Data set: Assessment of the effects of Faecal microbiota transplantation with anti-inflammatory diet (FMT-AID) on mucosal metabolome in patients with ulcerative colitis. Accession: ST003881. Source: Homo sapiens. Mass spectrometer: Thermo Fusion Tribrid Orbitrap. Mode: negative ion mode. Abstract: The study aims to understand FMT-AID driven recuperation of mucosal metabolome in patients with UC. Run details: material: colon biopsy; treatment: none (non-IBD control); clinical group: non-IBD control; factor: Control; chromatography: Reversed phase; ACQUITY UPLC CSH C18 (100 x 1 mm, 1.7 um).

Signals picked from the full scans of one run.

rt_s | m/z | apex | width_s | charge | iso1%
159 | 91.0131 | 3.3e4 | 16 | - | -
159 | 406.1045 | 2.6e4 | 25 | - | -
159 | 230.1035 | 2.5e4 | 20 | - | -
159 | 455.9722 | 1.6e4 | 32 | - | -
159 | 284.0257 | 1.4e4 | 43 | - | -
159 | 437.9673 | 1.2e4 | 32 | - | -
159 | 307.0339 | 1.1e4 | 90 | - | -
159 | 363.1073 | 9.1e3 | 21 | - | -
159 | 375.0140 | 8.4e3 | 25 | - | -
159 | 217.0830 | 6.3e3 | 11 | - | -
161 | 130.0872 | 9.8e4 | 59 | - | -
161 | 88.9879 | 9.2e4 | 112 | - | -
161 | 321.0154 | 4.8e4 | 46 | - | -
161 | 90.9935 | 3.9e4 | 9 | - | -
161 | 326.9719 | 2.8e4 | 44 | - | -
161 | 89.0146 | 2.4e4 | 14 | - | -
161 | 278.0182 | 2.3e4 | 16 | - | -
161 | 276.0177 | 2.2e4 | 43 | - | -
161 | 289.0109 | 1.7e4 | 12 | - | -
161 | 389.0029 | 1.7e4 | 11 | - | -
161 | 243.0186 | 1.5e4 | 11 | - | -
161 | 370.9977 | 1.3e4 | 16 | - | -
161 | 394.9593 | 1.1e4 | 9 | - | -
161 | 342.9971 | 1.0e4 | 7 | - | -
161 | 305.9970 | 8.4e3 | 11 | - | -
161 | 163.0611 | 7.5e3 | 32 | - | -
162 | 164.9569 | 4.8e4 | 115 | - | -
162 | 96.9493 | 1.1e4 | 55 | - | -
162 | 236.8780 | 1.0e4 | 131 | - | -
162 | 136.0403 | 9.2e3 | 82 | - | -
162 | 112.0515 | 7.9e3 | 92 | - | -
162 | 259.9339 | 7.4e3 | 25 | - | -
162 | 304.1040 | 7.1e3 | 14 | - | -
162 | 169.0506 | 6.2e3 | 14 | - | -
164 | 336.0605 | 1.3e4 | 20 | - | -
164 | 190.8883 | 1.2e4 | 123 | - | -
164 | 232.9446 | 1.0e4 | 76 | - | -
164 | 232.9148 | 7.1e3 | 14 | - | -
166 | 91.0132 | 2.9e4 | 32 | - | -
166 | 227.0675 | 2.3e4 | 12 | - | -
